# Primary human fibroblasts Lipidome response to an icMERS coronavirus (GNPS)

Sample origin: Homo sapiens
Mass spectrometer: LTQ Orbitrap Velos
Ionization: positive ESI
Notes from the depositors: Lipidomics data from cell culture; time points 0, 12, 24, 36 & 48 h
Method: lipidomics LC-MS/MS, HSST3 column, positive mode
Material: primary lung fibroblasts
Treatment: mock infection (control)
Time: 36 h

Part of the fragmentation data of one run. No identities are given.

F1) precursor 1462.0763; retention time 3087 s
strong (>30%): 756.6497 706.6293 757.6648 707.6436
medium (5-30%): 770.6617 720.6156 771.7561 1404.2377 721.6736 939.7532
weak (<5%): 889.7520 732.6881 940.7479 890.6653

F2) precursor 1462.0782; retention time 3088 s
strong (>30%): 756.6760 706.6226
medium (5-30%): 770.6674 720.6395 939.7830
weak (<5%): 889.7848 1403.2047 707.4172

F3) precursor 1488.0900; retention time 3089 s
strong (>30%): 782.6753 706.6310
medium (5-30%): 796.6744 720.6180 781.7030 756.6500 707.7097 732.6528 1429.2460 744.6079 780.6677 965.8053
weak (<5%): 783.6475 889.7417

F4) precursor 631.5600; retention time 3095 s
strong (>30%): 613.5831 346.3071 345.3088 347.2903
medium (5-30%): 557.5672 290.2547 268.2838 289.2730 163.1381 291.2756 161.2043 267.2383 328.4085 342.3610 272.2290 343.4042 614.7008 271.2220

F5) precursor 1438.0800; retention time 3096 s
strong (>30%): 732.6600 706.6508
medium (5-30%): 746.6764 720.6389 707.6057 1379.2931 731.7577 889.7441 915.7789
weak (<5%): 730.6790

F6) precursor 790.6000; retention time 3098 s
strong (>30%): 184.0727
medium (5-30%): 605.5413 649.5165
weak (<5%): 207.0523

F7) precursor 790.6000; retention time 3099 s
strong (>30%): 605.6172 649.6065
medium (5-30%): 604.6473 603.6577 184.0246 732.6309
weak (<5%): 606.2491

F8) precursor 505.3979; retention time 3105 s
strong (>30%): 487.4583 475.4801
medium (5-30%): 473.5478 449.4402 469.5459 445.4655 488.4128 447.5183 291.1570 417.2399
weak (<5%): 476.3690 421.4329 460.3968 489.1183 418.4346 151.1834 435.0365 281.2229

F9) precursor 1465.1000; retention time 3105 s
strong (>30%): 732.6600 733.6353
medium (5-30%): 746.6608 747.6699 915.7008
weak (<5%): 916.7277

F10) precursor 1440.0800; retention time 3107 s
strong (>30%): 733.6602 707.6485 732.6577 706.6712 734.6383
medium (5-30%): 708.6407 747.6572 721.6860 746.6853 720.6549 916.7961 890.7168
weak (<5%): 748.7026 1380.1116 1381.2148 722.6926 889.6643 915.7844

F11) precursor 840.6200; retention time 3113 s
strong (>30%): 184.0727
medium (5-30%): 655.5537 227.1999 657.3849 309.2777 840.6077 109.1013
weak (<5%): 207.0513 699.5389 121.1006 93.0683 342.3131 310.2798 572.4752 106.8734 95.0857 125.0004 828.6470

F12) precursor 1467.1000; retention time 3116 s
strong (>30%): 733.6484 734.6332 732.6685
medium (5-30%): 735.6234 747.6568 748.6200 746.6628 916.7035 1407.1626 917.6885
weak (<5%): 1408.2352

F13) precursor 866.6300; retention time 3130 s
strong (>30%): 184.0726
medium (5-30%): 227.1995 297.2780 185.0766 255.2308 269.2467 186.0774 283.2611

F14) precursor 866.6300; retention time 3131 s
strong (>30%): 735.7025 734.6896
medium (5-30%): 611.6389 681.7261 733.7473 542.6498 808.7931 577.6478 834.8463 541.6631 848.8997
weak (<5%): 297.2706 807.8242 540.8441 625.8179 807.0165

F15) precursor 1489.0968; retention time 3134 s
strong (>30%): 732.6556 758.6699
medium (5-30%): 746.7087 757.7080 772.6868 733.6564 756.6743 941.7378 1431.2870 915.7565
weak (<5%): 734.6658

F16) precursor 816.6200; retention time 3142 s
strong (>30%): 631.6469
medium (5-30%): 630.6404 757.5863 629.6432 184.0125
weak (<5%): 799.6721 758.6971 798.7900

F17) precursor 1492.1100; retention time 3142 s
strong (>30%): 759.6407 733.6413 732.6623 758.6599 760.6428
medium (5-30%): 734.6107 773.6509 747.6556 772.6570 746.6521 1432.2113 916.7137 942.7228
weak (<5%): 774.6301 1433.1797 915.7306 941.8156 748.6705

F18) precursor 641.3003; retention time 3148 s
strong (>30%): 624.3598 267.2520 340.0315
medium (5-30%): 623.6609 368.3765 249.2601 622.5901
weak (<5%): 355.3667

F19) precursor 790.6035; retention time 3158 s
strong (>30%): 184.0728
medium (5-30%): 227.1998 309.2781 605.5422
weak (<5%): 649.5174

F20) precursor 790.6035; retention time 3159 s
strong (>30%): 732.6189 605.6150 649.5645
medium (5-30%): 184.0129 309.2614 227.1263
weak (<5%): 604.5958 610.6343

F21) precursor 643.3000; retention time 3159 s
strong (>30%): 626.3665 267.2768
medium (5-30%): 268.2893 625.5330 342.0203
weak (<5%): 340.0947 341.1232 249.2732

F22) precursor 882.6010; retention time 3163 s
strong (>30%): 627.6583 184.0500 626.6310
medium (5-30%): 822.6619 864.7850 625.8160 823.7466 308.1787 504.4644
weak (<5%): 850.7952 628.5422 857.7894

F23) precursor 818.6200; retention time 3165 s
strong (>30%): 759.6990 184.0407 677.7194
medium (5-30%): 635.6221 633.6349 760.7697 563.6010 800.6356 759.0753 801.7271 733.5828 632.6301 631.7460
weak (<5%): 562.3181 786.5994 534.4695 630.7122 246.1159

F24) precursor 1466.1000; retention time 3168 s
strong (>30%): 733.6307 732.6586 734.6205
medium (5-30%): 747.6633 746.6614 759.6633 916.6611 707.6304
weak (<5%): 758.6375 748.6495 706.6556 915.7319 1407.2892 1406.1498

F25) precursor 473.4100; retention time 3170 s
strong (>30%): 342.4082 361.2821 132.0988 360.3267
medium (5-30%): 134.9866 417.2626 248.1096 249.1325 359.4393 247.1152 136.0012 455.4872 136.9816
weak (<5%): 113.1476 454.7418

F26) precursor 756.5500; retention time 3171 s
strong (>30%): 184.0924 696.6057 697.5709
medium (5-30%): 572.5507 573.5620 695.6476
weak (<5%): 571.5903

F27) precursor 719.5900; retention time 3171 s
strong (>30%): 184.0225
medium (5-30%): 185.0119 701.6594 186.0087
weak (<5%): 578.6908 700.7965

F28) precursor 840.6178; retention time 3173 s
strong (>30%): 655.6580
medium (5-30%): 699.6791 782.7634 654.7157 653.6815
weak (<5%): 822.8159

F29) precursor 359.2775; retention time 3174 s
strong (>30%): 135.0253 247.0957 341.3058
medium (5-30%): 89.0029 163.1309 322.8979 303.2593 203.0650 297.2499 177.1301 213.0918 159.1790 299.2950 256.2360 243.3086 342.1869 201.2068 109.0855

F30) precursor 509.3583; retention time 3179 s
strong (>30%): 491.4928 490.5204
medium (5-30%): 453.3642 449.5371 452.5555 463.5296 473.3493 475.4852 451.5514 462.5129 270.3115 477.5348 437.3072 341.3499
weak (<5%): 397.3255 271.2701 267.3285 464.4633

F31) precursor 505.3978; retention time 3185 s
strong (>30%): 487.5161 449.3128
medium (5-30%): 447.5392 488.5473 445.5061 475.5552 477.5208 283.0715 473.4989
weak (<5%): 123.0597 446.4568 417.4420 165.1425 363.4312 431.5168 221.1442 223.1988

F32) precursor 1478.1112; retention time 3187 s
strong (>30%): 758.6531 720.6395
medium (5-30%): 772.6633 734.7162 746.7379 732.5786 1419.3048 941.7255 759.5999 903.6735 719.8593
weak (<5%): 942.7920 760.6326 943.7782

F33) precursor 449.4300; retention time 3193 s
strong (>30%): 431.4596
medium (5-30%): 309.2726 365.3443 323.2919 281.2356 267.2034 295.2607 351.3356 253.2128 239.1984 337.3000 393.3671 379.4044 403.4294 225.1505 211.1324 291.2163 197.1280

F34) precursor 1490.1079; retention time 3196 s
strong (>30%): 758.6646 732.6472
medium (5-30%): 772.6771 746.7139 1431.2328 941.7793 915.6919
weak (<5%): 759.6140 733.6746

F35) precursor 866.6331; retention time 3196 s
strong (>30%): 233.0679
medium (5-30%): 184.0728 235.0839 599.3254
weak (<5%): 575.4846 395.8819 601.0867 423.9218 208.8825 412.7294 311.9170 170.1479 135.0912 815.5889 455.9033 179.0208 337.3150 327.1296

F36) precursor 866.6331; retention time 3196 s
strong (>30%): 682.7181 809.6918 835.7671 233.1199
medium (5-30%): 808.6678 736.7255 483.4054 539.5011 681.6128 557.5686 842.9026 782.7279 726.7283 600.6881 850.8839 849.7693 767.4370 788.7983

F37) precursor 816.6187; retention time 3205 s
strong (>30%): 184.0728
medium (5-30%): 309.2771 253.2154 631.5547
weak (<5%): 759.5701 681.7670 565.0962 160.8842 410.0200 97.9186 172.7985 567.2997 97.0788

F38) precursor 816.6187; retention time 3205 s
strong (>30%): 631.7657
medium (5-30%): 675.7032 758.7509 630.7694 629.6216 184.1158 309.3519 757.7736
weak (<5%): 798.6442

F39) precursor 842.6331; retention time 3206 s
strong (>30%): 657.6852
medium (5-30%): 656.6945 783.6121 655.6924
weak (<5%): 824.7416 184.0672

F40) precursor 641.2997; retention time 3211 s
strong (>30%): 624.1970 585.4154 584.4398 267.2503
medium (5-30%): 340.0336 622.6520 583.4237 528.3575 529.3797 420.2792 309.3563
weak (<5%): 476.4502 421.3542 249.1999 419.2456

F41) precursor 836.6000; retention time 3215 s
strong (>30%): 184.0483
medium (5-30%): 185.0151 651.6317 186.0475
weak (<5%): 262.1211 625.6047 749.6135

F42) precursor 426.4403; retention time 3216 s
strong (>30%): 396.4212 102.0907 300.3230 408.4115 259.2040 109.1027 338.3357 289.1158 96.1109 398.9496 252.3019 199.8698 204.1171 133.0178

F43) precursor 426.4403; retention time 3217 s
strong (>30%): 409.3987 408.4622 259.2826
medium (5-30%): 370.4547 366.4457 296.3513 391.4051 410.3828 397.8691 314.3881 384.4574 351.3791 328.3634 184.1749 352.4063
weak (<5%): 369.2697 320.3824 156.1259

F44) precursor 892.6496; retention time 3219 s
strong (>30%): 184.0726 233.0676
medium (5-30%): 185.0765 377.3239 255.2334 646.2901 158.1173 109.0998 158.1489 186.0775 411.8021 870.7504 95.0860 667.3937 340.0735 323.3124 250.1202 91.9357

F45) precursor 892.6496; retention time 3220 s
strong (>30%): 761.7504 637.6027 860.7705 760.6874 707.7733 874.6494
medium (5-30%): 834.7614 747.7880 875.6624 833.6835 626.6853 808.6752 709.3032 771.6372 525.4974 856.8165 603.6980 608.4591

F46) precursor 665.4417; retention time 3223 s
strong (>30%): 609.4579 647.6621 309.2676 646.6792 608.5118 648.6805 607.7513 630.6342
medium (5-30%): 184.0646 371.1259 605.7127 552.5004 629.6518 310.2796 553.5019 633.6040 521.6395
weak (<5%): 606.6779

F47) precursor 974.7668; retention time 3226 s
strong (>30%): 495.2639 551.3267 439.2018
medium (5-30%): 368.3873 607.3896
weak (<5%): 383.1361

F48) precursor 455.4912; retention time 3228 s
strong (>30%): 395.4874 437.4455
medium (5-30%): 399.3069 187.2185 203.1925 218.1866
weak (<5%): 397.4884 245.2824 400.2739 396.4727 201.2175 413.4776

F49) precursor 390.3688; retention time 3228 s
strong (>30%): 292.3307 373.3795 372.4419
medium (5-30%): 306.2443 371.3599 355.2865 345.0728 293.3022
weak (<5%): 330.3116 313.2698 111.0653

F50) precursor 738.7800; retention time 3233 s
strong (>30%): 597.4833 164.0076 575.5004 184.0725 695.4595 120.9656
medium (5-30%): 679.4655 146.9814
weak (<5%): 145.9972 388.2911 185.0763 186.0774 555.4737

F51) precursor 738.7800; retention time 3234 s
strong (>30%): 370.4283 369.4223 695.5620 597.5801 368.4225 371.4101
medium (5-30%): 679.5212 720.6993 351.2804 352.2709
weak (<5%): 615.5748 377.3014 350.3165 184.1077 598.6057 680.5729

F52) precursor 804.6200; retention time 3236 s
strong (>30%): 745.5641 761.5057 663.5643
medium (5-30%): 605.6217 184.0031 621.5652 619.6753 786.7666 649.6780 746.6710
weak (<5%): 744.9565 612.7230 787.8658 624.7930

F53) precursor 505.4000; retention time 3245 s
strong (>30%): 487.5320
medium (5-30%): 449.4233 488.4972 355.2078 475.5553 283.1445 417.2459 473.5378 343.0629 221.1248 459.5329 281.2553 379.4439
weak (<5%): 496.9825 405.4841 421.4584 486.5874 389.4117

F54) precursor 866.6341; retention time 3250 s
strong (>30%): 681.6003
medium (5-30%): 611.6063 848.7561 749.7683 808.7531 610.6312 725.6946 735.6932 834.6279
weak (<5%): 609.7045 806.6454 479.4409 807.6477 748.6794

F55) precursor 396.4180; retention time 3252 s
strong (>30%): 378.4242 324.3914 323.3698 305.3729
medium (5-30%): 379.4198 95.1013 377.4020 137.1344 322.3291 338.4137 139.1605 341.3364 354.4373 353.1805 165.1357 350.3743 328.4060 151.0754

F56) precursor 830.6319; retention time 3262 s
strong (>30%): 647.4991 146.9813
medium (5-30%): 184.0727 625.5172 771.4898 246.0880
weak (<5%): 341.3035

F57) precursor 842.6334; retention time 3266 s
strong (>30%): 657.7042 701.7462
medium (5-30%): 784.7900 783.5522 656.8754 655.7526 824.8480
weak (<5%): 659.4971 810.8596

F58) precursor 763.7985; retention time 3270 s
strong (>30%): 184.0727 382.4028
medium (5-30%): 185.0762
weak (<5%): 186.0767 164.0078 578.5196 623.4987 388.2900

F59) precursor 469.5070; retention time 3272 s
strong (>30%): 452.4226 451.4578
medium (5-30%): 450.4828 329.3260 409.4678 367.4220 411.4733 217.1801
weak (<5%): 283.2601 427.5156 369.3895 441.5388 259.2895 433.5005 453.4340 382.4731 428.3087 355.4119

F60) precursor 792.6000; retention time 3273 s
strong (>30%): 651.6238 184.1143
medium (5-30%): 607.6668
weak (<5%): 652.3004 612.7057

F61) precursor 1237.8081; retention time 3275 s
strong (>30%): 996.8094 940.5687 942.8286 939.2792 830.6100 886.5051 930.9078
medium (5-30%): 598.9315 588.6871 1221.4146 1203.3032 831.3589 604.5575 1054.3456 994.2046 1179.1034 1035.1113 631.4771

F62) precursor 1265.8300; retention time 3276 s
strong (>30%): 309.3219 310.3339
medium (5-30%): 1248.0135 1248.8413 973.0697 1206.6495 612.4736 1109.7576 1117.9938 805.8762 1004.1470 927.7209 845.7346 880.8599 790.5852 681.9261 591.6324 653.5460

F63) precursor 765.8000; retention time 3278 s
strong (>30%): 184.0112 384.4257 382.4482 624.5774
medium (5-30%): 625.6113 526.3160 586.6076 667.6685 264.2554 580.6641 722.6583
weak (<5%): 604.7595 480.4055

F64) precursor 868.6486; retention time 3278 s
strong (>30%): 184.0727 262.0829
medium (5-30%): 337.3111 246.0890 307.2634 233.0674 685.5070 683.5831 437.0517 93.9479 309.2793 456.0819 304.6785
weak (<5%): 512.3609 563.7802 220.1542 229.0143

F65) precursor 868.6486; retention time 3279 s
strong (>30%): 683.7324 613.6033 809.6062 850.6787 810.7792 808.7742
medium (5-30%): 851.7831 727.6676 836.7148 262.0933 627.5873 337.4026 682.7697 756.9243 832.7747 184.0972 507.5547 774.5454

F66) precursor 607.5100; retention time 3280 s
strong (>30%): 495.2643 551.3273
medium (5-30%): 439.2022 279.2672 95.0853
weak (<5%): 109.1010 97.1010 121.1007

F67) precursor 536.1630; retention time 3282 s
strong (>30%): 299.0609 281.0504 149.0445 415.0356
medium (5-30%): 344.9757 359.0277 167.0551 221.0839 223.0631 341.0169 326.9648 239.0944
weak (<5%): 147.0654 225.0424

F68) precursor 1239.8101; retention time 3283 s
strong (>30%): 605.6140 309.2941 1221.9958 1165.2197 943.9731 1169.6440 1204.9211 445.5065 1178.7729 984.4308 929.7903 997.7565 832.6027 1186.2933
medium (5-30%): 719.6366 1131.5621 691.4781 745.4630

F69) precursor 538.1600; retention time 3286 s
strong (>30%): 417.0334 301.0581 299.0607 149.0445 283.0475 281.0504 300.0616
medium (5-30%): 282.0507 505.1047 361.0249 167.0551 416.0353 151.0412 346.9731 415.0350 223.0647 221.0840 343.0154

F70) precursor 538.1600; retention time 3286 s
strong (>30%): 521.1051 505.1813
medium (5-30%): 283.1078 281.0746
weak (<5%): 282.0914

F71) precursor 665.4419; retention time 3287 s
strong (>30%): 609.5430 647.6201 646.6403 608.5553
medium (5-30%): 648.6516 630.6318 607.6571 184.0393 633.7031 629.6562 606.8710 281.3332 309.2363 605.6577 548.6653 535.6070 591.8181 421.5096

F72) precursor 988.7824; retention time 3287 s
strong (>30%): 382.4027
medium (5-30%): 495.2639 551.3270
weak (<5%): 607.3890

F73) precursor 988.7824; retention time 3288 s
strong (>30%): 382.4300 607.4560
medium (5-30%): 551.3727
weak (<5%): 383.1080

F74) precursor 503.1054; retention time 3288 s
strong (>30%): 149.0444 299.0608 344.9754 281.0502
medium (5-30%): 167.0549 221.0837 326.9646 359.0273 239.0942 147.0652 341.0168 415.0354
weak (<5%): 283.0299
